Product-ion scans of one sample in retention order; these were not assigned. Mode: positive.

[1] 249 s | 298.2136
- tall (>30%): 172.0754, 298.2169
- medium (10-30%): 159.0643, 160.0690, 173.0763
- short (<10%): 132.0291, 145.0547, 146.0644, 184.0722, 186.0903, 196.0681, 199.0965, 200.1000, 206.0546, 213.1044, 223.8633, 242.0131, 296.2056

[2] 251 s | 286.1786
- tall (>30%): 159.0674, 162.0553, 184.0754, 198.0903, 286.1809
- medium (10-30%): 158.0599, 160.0725, 172.0755, 175.0604, 183.0661, 185.0803, 186.0812, 199.0949, 200.0746
- short (<10%): 174.0560, 202.0855, 212.1083, 240.1380

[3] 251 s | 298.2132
- tall (>30%): 159.0701, 172.0744, 298.2175
- medium (10-30%): 296.1925
- short (<10%): 130.0663, 158.0573, 160.0655, 173.0813, 184.0761, 185.0788, 186.0829, 198.0851, 200.0919, 202.0847, 210.0892, 211.1054, 212.1102, 224.1018

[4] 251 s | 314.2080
- tall (>30%): 158.0587, 159.0665, 172.0795, 175.0673, 176.0711, 188.0673
- medium (10-30%): 160.0638, 162.0553, 173.0828, 174.0615, 184.0691, 198.0905, 210.0911, 212.1100, 216.1000, 226.1006, 297.2022, 312.2276

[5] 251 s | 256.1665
- tall (>30%): 159.0671, 172.0749, 175.0611, 186.0527
- medium (10-30%): 130.0663, 146.0591, 158.0571, 170.9639, 173.0804, 174.0599, 176.0685, 184.0786, 188.0729, 200.0776, 202.0847, 210.0911, 219.0636, 256.1684

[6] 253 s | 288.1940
- tall (>30%): 159.0686, 288.1975
- medium (10-30%): 172.0753, 175.0627, 184.0758, 186.0876, 198.0920, 286.1815
- short (<10%): 116.0499, 147.0677, 158.0603, 160.0710, 162.0544, 176.0669, 183.0698, 185.0806, 188.0694, 199.0969

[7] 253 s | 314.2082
- tall (>30%): 160.0725, 172.0737, 184.0724, 314.2101
- medium (10-30%): 146.0574, 159.0676, 175.0602, 176.0653, 185.0811, 198.0959, 202.0873, 216.0963, 296.1960, 298.2143, 312.1969
- short (<10%): 199.0967, 211.0995, 301.1605

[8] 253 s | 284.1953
- tall (>30%): 159.0659, 172.0759, 184.0768, 198.0913
- medium (10-30%): 146.0565, 158.0608, 160.0736, 162.0533, 175.0638, 176.0665, 183.0707, 185.0820, 186.0611, 188.0714, 199.0983, 212.1087, 240.1386, 268.1646

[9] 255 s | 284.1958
- tall (>30%): 159.0675, 172.0760, 175.0626, 184.0737, 185.0832, 198.0904, 284.1999
- medium (10-30%): 146.0591, 158.0605, 160.0752, 162.0545, 174.0525, 176.0722, 183.0676, 186.0596, 188.0662, 199.0963, 212.1076

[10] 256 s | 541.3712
- tall (>30%): 270.1849, 272.1991
- medium (10-30%): 271.1881, 273.2038
- short (<10%): 159.0732, 172.0686, 173.0787, 260.1601, 266.3237, 268.1650, 274.2143, 284.1937, 286.1874, 290.0694, 356.0307, 402.4334, 481.1748

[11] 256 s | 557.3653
- tall (>30%): 270.1842, 271.1875, 272.2005, 288.1971
- medium (10-30%): 284.2021, 286.1801, 289.2018
- short (<10%): 162.0673, 267.0420, 269.1711, 270.0713, 273.2001, 287.1835, 290.1982, 298.2110, 300.2088, 389.9745, 481.9721

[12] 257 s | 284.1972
- tall (>30%): 158.0593, 159.0672, 172.0754, 175.0616, 183.0651, 184.0742, 198.0894
- medium (10-30%): 160.0718, 162.0555, 174.0555, 176.0643, 185.0823, 186.0605, 188.0692, 199.0970, 202.0829, 212.1072, 284.1979

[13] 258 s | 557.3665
- tall (>30%): 270.1851, 272.2009, 286.1793, 288.1935
- medium (10-30%): 271.1854, 273.2073
- short (<10%): 159.0670, 224.1106, 227.1265, 284.1948, 285.1827, 287.1906, 289.2064, 290.2534, 298.2155, 303.9644, 306.8540, 553.0688

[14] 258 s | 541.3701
- tall (>30%): 270.1841, 272.1981
- medium (10-30%): 271.1844, 273.2047
- short (<10%): 159.0679, 160.0800, 184.0737, 185.0695, 250.0103, 271.0983, 273.8128, 276.0429, 284.2039, 286.1796, 359.8650, 402.2154, 417.3763, 424.4773

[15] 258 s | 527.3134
- tall (>30%): 270.1853
- medium (10-30%): 172.0677, 271.1904, 272.2070, 527.3094
- short (<10%): 170.0477, 185.0782, 268.1677, 295.1499, 313.9467, 332.1495, 337.8896, 381.2592, 382.2585, 383.2811, 387.0214, 424.0178, 492.9482

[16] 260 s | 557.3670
- tall (>30%): 270.1831, 272.2007, 286.1765, 288.1989
- medium (10-30%): 273.2076, 287.1841, 289.1936
- short (<10%): 156.1074, 162.0320, 185.0783, 198.0922, 271.1895, 284.2040, 290.1992, 319.2661, 349.9943, 391.4102, 555.7405

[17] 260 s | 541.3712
- tall (>30%): 270.1848, 272.1993
- medium (10-30%): 271.1872
- short (<10%): 185.0757, 186.0855, 191.1805, 213.8768, 245.0862, 273.0561, 273.2069, 284.1991, 286.1725, 301.2810, 302.1668, 360.9784, 371.8987, 423.2045, 476.8773

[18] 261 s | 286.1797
- tall (>30%): 159.0672, 184.0754, 198.0911, 286.1817
- medium (10-30%): 158.0595, 162.0542, 172.0744, 183.0673, 185.0811, 186.0796, 199.0950
- short (<10%): 146.0577, 160.0725, 175.0605, 188.0695, 212.1052, 226.1215, 240.1387

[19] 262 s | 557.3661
- tall (>30%): 270.1869, 272.2043, 286.1802
- medium (10-30%): 271.1887, 287.1837, 288.1952
- short (<10%): 89.0570, 160.0747, 185.0852, 191.0134, 198.0882, 254.1499, 273.2053, 274.1846, 288.2917, 289.1939, 298.2186, 396.4841

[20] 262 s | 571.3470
- tall (>30%): 286.1799
- medium (10-30%): 287.1827, 288.1944, 298.2140
- short (<10%): 186.0876, 188.0674, 198.0830, 240.1423, 264.8902, 268.1682, 270.1828, 272.2095, 273.2124, 289.1907, 299.2161, 300.1911, 371.1867, 431.9039

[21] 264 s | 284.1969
- tall (>30%): 159.0655, 172.0742, 184.0753, 186.0553, 198.0910, 284.1998
- medium (10-30%): 145.0511, 146.0607, 158.0586, 162.0563, 174.0526, 175.0618, 183.0694, 185.0793, 188.0694, 189.0803, 212.1085, 240.1384

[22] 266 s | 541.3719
- tall (>30%): 270.1846, 272.1993
- medium (10-30%): 271.1882
- short (<10%): 185.0865, 273.2044

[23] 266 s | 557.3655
- tall (>30%): 270.1850
- medium (10-30%): 271.1867, 272.2020, 284.1990, 288.1943
- short (<10%): 135.1156, 158.0569, 172.0739, 273.2067, 285.2168, 286.1766, 287.1920, 289.1935, 298.2165, 299.2161, 304.1316, 408.0021, 492.9349

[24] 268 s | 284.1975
- tall (>30%): 159.0661, 172.0744, 175.0611, 184.0734, 198.0928, 284.2007
- medium (10-30%): 146.0582, 174.0528, 183.0685, 185.0786, 186.0603, 199.0914
- short (<10%): 147.0639, 158.0603, 171.0636, 176.0716, 188.0687, 212.1066

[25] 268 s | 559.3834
- tall (>30%): 272.2013, 288.1944
- medium (10-30%): 273.2045
- short (<10%): 85.0960, 173.0787, 186.0910, 270.1842, 271.1844, 284.2086, 286.1866, 289.2036, 290.1780

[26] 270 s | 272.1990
- tall (>30%): 272.2010
- medium (10-30%): 159.0667, 172.0749, 184.0755, 270.1861
- short (<10%): 145.0501, 147.0676, 158.0571, 160.0722, 168.0824, 173.0793, 174.0870, 175.0640, 185.0806, 186.0872, 188.0686, 189.0736, 198.0873

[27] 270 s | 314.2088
- tall (>30%): 159.0658, 172.0741, 184.0748, 314.2131
- medium (10-30%): 160.0747, 162.0556, 185.0807
- short (<10%): 146.0559, 158.0615, 175.0614, 176.0720, 186.0870, 188.0699, 196.0774, 198.0908, 212.1091, 216.1047, 296.1982

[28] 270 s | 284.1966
- tall (>30%): 159.0680, 172.0728, 184.0741
- medium (10-30%): 146.0613, 158.0591, 175.0629, 176.0682, 185.0829, 186.0621, 188.0647, 198.0947
- short (<10%): 144.0459, 162.0520, 173.0781, 174.0574, 201.0732, 202.0939, 212.1052

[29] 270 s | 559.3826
- tall (>30%): 270.1883, 272.2011, 288.1979
- medium (10-30%): 271.1939, 273.2122, 289.1995
- short (<10%): 159.0658, 172.0657, 173.0705, 231.1507, 269.2552, 274.1801, 277.1781, 286.1855, 288.0982, 290.1923, 338.6527, 342.8887

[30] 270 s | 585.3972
- tall (>30%): 288.1968, 298.2168, 299.2160
- medium (10-30%): 289.2040, 296.1993, 314.2077
- short (<10%): 172.0741, 173.0873, 214.1199, 217.0774, 225.1144, 245.0905, 259.1436, 272.1990, 288.0865, 297.2021, 315.2169, 509.5172

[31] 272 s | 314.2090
- tall (>30%): 159.0671, 172.0768, 314.2129
- medium (10-30%): 158.0589, 160.0735, 175.0635, 184.0764, 186.0877, 188.0724, 198.0902, 202.0879, 296.2003
- short (<10%): 173.0814, 174.0524, 196.0751, 200.1055, 216.1004, 230.1193

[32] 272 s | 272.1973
- tall (>30%): 270.1856, 272.2011
- medium (10-30%): 159.0669, 172.0753, 184.0748, 185.0813
- short (<10%): 146.0600, 147.0658, 160.0739, 168.0843, 173.0809, 175.0628, 183.0703, 186.0820, 187.0883, 188.0702, 198.0932, 199.0879

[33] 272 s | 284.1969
- tall (>30%): 159.0657, 175.0609, 184.0765, 186.0557
- medium (10-30%): 146.0603, 172.0765, 174.0562, 185.0857, 188.0687, 198.0922, 200.0701
- short (<10%): 132.0806, 147.0665, 160.0682, 173.0818, 176.0665, 199.0913, 202.0876

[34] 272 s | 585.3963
- tall (>30%): 298.2144
- medium (10-30%): 272.2023, 296.2080, 299.2228, 314.2147, 315.2168
- short (<10%): 167.0035, 186.0516, 221.0211, 270.1819, 273.1956, 274.1834, 288.0870, 288.1955, 289.1993, 300.2043, 303.0219, 558.3456

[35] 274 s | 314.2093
- tall (>30%): 159.0672, 172.0756, 314.2123
- medium (10-30%): 158.0591, 160.0734, 162.0555, 174.0549, 175.0616, 176.0703, 184.0747, 198.0912, 296.2020
- short (<10%): 173.0806, 185.0835, 186.0892, 188.0702, 202.0899, 212.1066

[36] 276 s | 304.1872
- tall (>30%): 302.2131
- medium (10-30%): 153.0491, 159.0668, 175.0638, 176.0703, 186.0957, 188.0686, 200.0733, 284.2161, 301.2046, 304.1898
- short (<10%): 149.0227, 160.0671, 161.0618, 172.0722, 194.9632, 202.0868, 297.0268

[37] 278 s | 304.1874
- tall (>30%): 159.0676, 302.2112
- medium (10-30%): 162.0539, 175.0633, 176.0658, 188.0706, 202.0839
- short (<10%): 105.0562, 146.0619, 147.0760, 158.0556, 174.0784, 186.0862, 190.0284, 203.0627, 209.0853, 228.1276, 245.1171

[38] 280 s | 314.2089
- tall (>30%): 159.0667, 172.0758, 184.0731, 314.2118
- medium (10-30%): 158.0580, 160.0728, 162.0542, 175.0621, 185.0821, 186.0849, 188.0687, 198.0909, 202.0858
- short (<10%): 146.0558, 174.0564, 196.0743, 216.1020, 312.2113

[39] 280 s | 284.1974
- tall (>30%): 175.0608, 184.0757, 186.0546, 284.2000
- medium (10-30%): 146.0559, 159.0670, 172.0755, 174.0548, 185.0806, 188.0720, 200.0703
- short (<10%): 147.0628, 168.0807, 173.0812, 176.0698, 187.0581, 198.0882, 202.0835

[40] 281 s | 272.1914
- tall (>30%): 159.0671, 172.0754, 175.0623, 184.0749, 185.0822, 186.0589, 270.1866
- medium (10-30%): 147.0686, 168.0772, 173.0871, 176.0701, 188.0723, 189.0715, 189.9753
- short (<10%): 129.0576, 144.0457, 156.0758, 158.0649

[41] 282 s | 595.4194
- tall (>30%): 298.2145
- medium (10-30%): 284.1970, 296.1987, 299.2187
- short (<10%): 147.0602, 158.9959, 172.0739, 194.1003, 198.0184, 227.1270, 310.0069, 314.2156, 320.1671, 347.1862, 388.6792, 399.4851, 443.1165, 543.2651

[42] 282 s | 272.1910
- tall (>30%): 159.0660, 172.0778, 175.0622, 184.0751, 185.0819, 186.0873, 270.1852
- medium (10-30%): 130.0695, 146.0570, 158.0569, 160.0726, 168.0756, 173.0787, 183.0636, 187.0541, 193.0804, 202.0844, 231.0051

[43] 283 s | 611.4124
- tall (>30%): 298.2159, 314.2125
- medium (10-30%): 216.1016, 296.1978, 299.2155, 300.2209, 315.2115
- short (<10%): 96.0399, 159.0659, 204.0099, 212.1097, 245.0267, 301.1377, 349.0373, 357.0298, 357.1502, 409.1787, 511.1582

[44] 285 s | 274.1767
- tall (>30%): 159.0699, 175.0668, 272.2007, 274.1785
- medium (10-30%): 172.0755
- short (<10%): 146.0651, 158.0609, 160.0721, 173.0791, 176.0688, 185.0703, 186.0578, 199.0607, 202.0790, 214.9136, 216.1020, 260.1299, 261.1692

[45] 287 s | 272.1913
- tall (>30%): 159.0642, 172.0712, 175.0687, 184.0727, 185.0796, 186.0597, 188.0690, 270.1878
- medium (10-30%): 95.0183, 132.0437, 140.0500, 147.0681, 160.0679, 161.0441, 200.1051, 201.0813, 214.0826, 259.1641

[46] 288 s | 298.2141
- tall (>30%): 298.2178
- medium (10-30%): 159.0668, 172.0738, 184.0741, 185.0811
- short (<10%): 158.0651, 160.0721, 168.0810, 173.0828, 174.0790, 176.0687, 183.0668, 186.0879, 198.0874, 200.1072, 210.0939, 224.1113, 296.1992

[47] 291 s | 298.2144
- tall (>30%): 298.2170
- medium (10-30%): 159.0669, 172.0755, 184.0746, 185.0842
- short (<10%): 158.0615, 160.0775, 168.0854, 170.0627, 173.0808, 175.0638, 186.0887, 196.0741, 198.0913, 199.0942, 210.0909, 212.0994, 296.1978

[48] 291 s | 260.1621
- tall (>30%): 175.0621, 260.1653
- medium (10-30%): 147.0662
- short (<10%): 133.0566, 158.0653, 159.0646, 160.0670, 162.0554, 163.0566, 176.0669, 179.0586, 186.0583, 188.0716, 189.0773, 196.0772, 202.0626, 252.9427, 258.1559

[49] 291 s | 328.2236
- tall (>30%): 146.0574, 160.0729, 326.2450, 328.2279
- medium (10-30%): 74.9245, 147.0683, 158.0573, 159.0669, 161.0566, 172.0755, 174.0635, 175.0638, 185.0790, 190.0323, 198.0889, 200.0678, 202.0849, 258.1495

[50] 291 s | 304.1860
- tall (>30%): 175.0622, 301.2356, 302.2204
- medium (10-30%): 118.0713, 159.0639, 160.0708, 162.0814, 173.0776, 174.0561, 187.0963, 188.0715, 189.0538, 202.0836, 212.2353, 222.1121, 304.1901
- short (<10%): 183.0468, 230.1442

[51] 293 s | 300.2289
- tall (>30%): 298.2188, 300.2325
- medium (10-30%): 159.0678, 172.0759, 184.0757
- short (<10%): 160.0717, 168.0791, 173.0782, 174.0808, 175.0644, 185.0828, 186.0909, 198.0934, 199.0954

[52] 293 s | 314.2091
- tall (>30%): 159.0681, 314.2119
- medium (10-30%): 146.0590, 172.0750, 175.0609, 198.0913, 312.2281
- short (<10%): 158.0593, 160.0723, 162.0539, 176.0670, 183.0647, 184.0746, 186.0832, 188.0732, 199.0984, 214.0858, 298.2161

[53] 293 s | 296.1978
- tall (>30%): 159.0675, 184.0765, 185.0828, 296.2015
- medium (10-30%): 168.0796, 172.0764, 186.0895, 198.0887
- short (<10%): 160.0713, 162.0599, 170.0569, 173.0822, 183.0681, 199.0968, 200.1055, 210.0917, 211.0972, 213.0731

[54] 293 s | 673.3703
- tall (>30%): 315.1008, 381.2657
- medium (10-30%): 117.0761, 133.0861, 169.0443, 211.1274, 295.1557, 299.2170, 300.2213, 309.2003, 333.1242, 337.2003, 348.0786, 382.2604, 503.2475, 505.2682, 527.3281, 561.3017

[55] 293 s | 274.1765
- tall (>30%): 172.0744, 175.0642, 272.1972
- medium (10-30%): 146.0655, 159.0646, 161.0809, 174.0534, 183.0728, 184.0746, 186.0562, 188.0758, 189.0721, 198.0908, 200.1145, 202.1031, 219.9800, 228.1140, 268.9943

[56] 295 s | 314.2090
- tall (>30%): 146.0614, 159.0670, 162.0552, 172.0737, 175.0616, 184.0751, 186.0867, 188.0708, 198.0928, 312.2307
- medium (10-30%): 144.0420, 158.0611, 160.0716, 174.0549, 176.0692, 185.0844, 199.0947, 202.0859

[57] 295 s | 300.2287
- tall (>30%): 298.2185, 300.2332
- medium (10-30%): 159.0666, 172.0751, 184.0751
- short (<10%): 160.0735, 168.0806, 173.0802, 185.0814, 186.0876, 198.0925

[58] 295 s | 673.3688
- tall (>30%): 315.1065, 381.2617, 673.3787
- medium (10-30%): 382.2628, 503.2469, 527.3197
- short (<10%): 158.9942, 169.0390, 203.0232, 211.1235, 263.0424, 316.1080, 333.1177, 357.1935, 391.1644, 504.2402, 537.2209, 544.2921

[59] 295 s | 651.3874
- tall (>30%): 153.1268, 171.1384
- medium (10-30%): 135.1162, 189.1509
- short (<10%): 83.0481, 85.0248, 97.0628, 111.0438, 129.0550, 136.1196, 153.0523, 154.1303, 171.0641, 172.1417, 239.0920, 257.1014, 275.1120, 293.1240

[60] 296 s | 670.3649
- tall (>30%): 315.1079, 381.2662, 503.2465, 527.3203
- medium (10-30%): 85.0296, 111.0430, 153.1288, 171.1346, 185.0126, 191.0248, 201.0063, 203.0218, 317.1253, 331.1446, 357.1834, 409.1801, 537.2218, 561.3038

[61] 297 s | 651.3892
- tall (>30%): 153.1266, 171.1342
- medium (10-30%): 83.0506, 111.1121, 122.0589, 189.1504, 301.0825, 485.7300
- short (<10%): 149.0535, 171.0627, 183.0636, 217.1148, 221.0445, 239.0965, 349.2321, 391.1649, 441.4945, 455.3021

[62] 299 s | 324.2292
- tall (>30%): 159.0688, 172.0750, 184.0742, 185.0829, 198.0906, 199.0946
- medium (10-30%): 210.0869
- short (<10%): 112.0142, 126.0342, 146.0293, 158.0568, 160.0693, 173.0967, 185.0091, 200.1060, 208.0630, 212.1003, 225.1044

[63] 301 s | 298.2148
- tall (>30%): 184.0749, 298.2178
- medium (10-30%): 159.0664, 172.0751, 185.0821
- short (<10%): 160.0718, 168.0792, 173.0809, 186.0901, 187.0916, 198.0901, 199.0966, 214.1241

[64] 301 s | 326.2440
- tall (>30%): 172.0740, 324.2307, 326.2481
- medium (10-30%): 159.0676, 160.0729, 173.0809, 184.0762, 198.0898
- short (<10%): 146.0243, 183.0644, 185.0805, 186.0950, 190.0340, 192.0276, 199.0941, 200.0980, 214.1225, 224.1036

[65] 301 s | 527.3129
- tall (>30%): 211.1283, 357.1865, 381.2559, 527.3169
- medium (10-30%): 210.1090, 238.1214, 244.1592, 330.1315, 358.1908, 382.2582, 415.2307, 457.2621
- short (<10%): 169.0533, 170.0479, 243.1642, 317.1359, 368.2570, 433.2557

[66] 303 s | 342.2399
- tall (>30%): 172.0733, 340.2279, 342.2433
- medium (10-30%): 159.0693, 186.0878, 198.0873
- short (<10%): 93.0667, 158.0569, 160.0702, 162.0487, 173.0807, 175.0608, 185.0808, 188.0650, 196.0714, 197.0779, 199.0950, 210.0885

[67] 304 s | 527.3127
- tall (>30%): 211.1308, 357.1850, 381.2595, 527.3168
- medium (10-30%): 169.0421, 212.1284, 382.2580
- short (<10%): 110.9913, 182.9910, 245.0369, 297.1031, 313.0959, 350.1621, 363.6972, 409.1772, 416.2453, 445.8045, 463.2525

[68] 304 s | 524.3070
- tall (>30%): 85.0314, 146.9941, 153.1266, 187.0611, 188.1087, 211.1310, 245.0469, 301.1380, 305.1261, 357.1888, 381.2635, 392.4839, 415.2358
- medium (10-30%): 112.9879, 136.1252, 212.1284, 229.1490, 318.1290

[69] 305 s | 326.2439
- tall (>30%): 172.0747, 324.2320, 326.2477
- medium (10-30%): 159.0677, 184.0770, 198.0891
- short (<10%): 145.0500, 160.0721, 173.0829, 183.0629, 185.0820, 186.0880, 199.0945, 200.1063, 210.0956, 212.1103, 224.1116, 225.1136

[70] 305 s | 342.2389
- tall (>30%): 159.0666, 340.2284, 342.2432
- medium (10-30%): 158.0582, 160.0735, 172.0770, 175.0642, 184.0740, 196.0757, 198.0945, 324.2326
- short (<10%): 176.0661, 183.0654, 185.0748, 186.0582, 199.0958, 224.1021, 227.1249

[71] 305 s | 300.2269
- tall (>30%): 159.0673, 298.2165, 300.2313
- medium (10-30%): 172.0761, 184.0760, 185.0845
- short (<10%): 160.0721, 173.0706, 175.0637, 186.0905, 188.0711, 200.1324, 202.0809, 203.0920, 214.0946, 227.0507, 238.2600, 298.3448

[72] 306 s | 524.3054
- tall (>30%): 211.1263, 357.1852, 381.2615
- medium (10-30%): 171.1391, 183.1331, 197.0156, 203.0920, 204.0105, 245.0274, 263.0372, 273.1289, 277.9856, 331.1106, 347.1159, 380.2475, 409.1729, 423.2719, 439.2350

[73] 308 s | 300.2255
- tall (>30%): 298.2191, 300.2289
- medium (10-30%): 159.0664, 185.0804
- short (<10%): 160.0751, 168.0760, 172.0779, 173.0791, 175.0671, 176.0773, 177.0429, 184.0768, 186.0879, 200.0561, 201.0803, 204.1015, 221.1011, 259.0824

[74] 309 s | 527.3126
- tall (>30%): 211.1322, 357.1910, 381.2632, 527.3199
- medium (10-30%): 169.0461, 212.1376, 245.1053, 382.2629, 411.2029
- short (<10%): 153.1281, 166.0987, 185.0185, 187.0671, 264.0547, 358.1960, 369.1400, 437.2205, 510.3330

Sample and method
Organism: Pseudomonas aeruginosa
Mass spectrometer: microTOF LC
Study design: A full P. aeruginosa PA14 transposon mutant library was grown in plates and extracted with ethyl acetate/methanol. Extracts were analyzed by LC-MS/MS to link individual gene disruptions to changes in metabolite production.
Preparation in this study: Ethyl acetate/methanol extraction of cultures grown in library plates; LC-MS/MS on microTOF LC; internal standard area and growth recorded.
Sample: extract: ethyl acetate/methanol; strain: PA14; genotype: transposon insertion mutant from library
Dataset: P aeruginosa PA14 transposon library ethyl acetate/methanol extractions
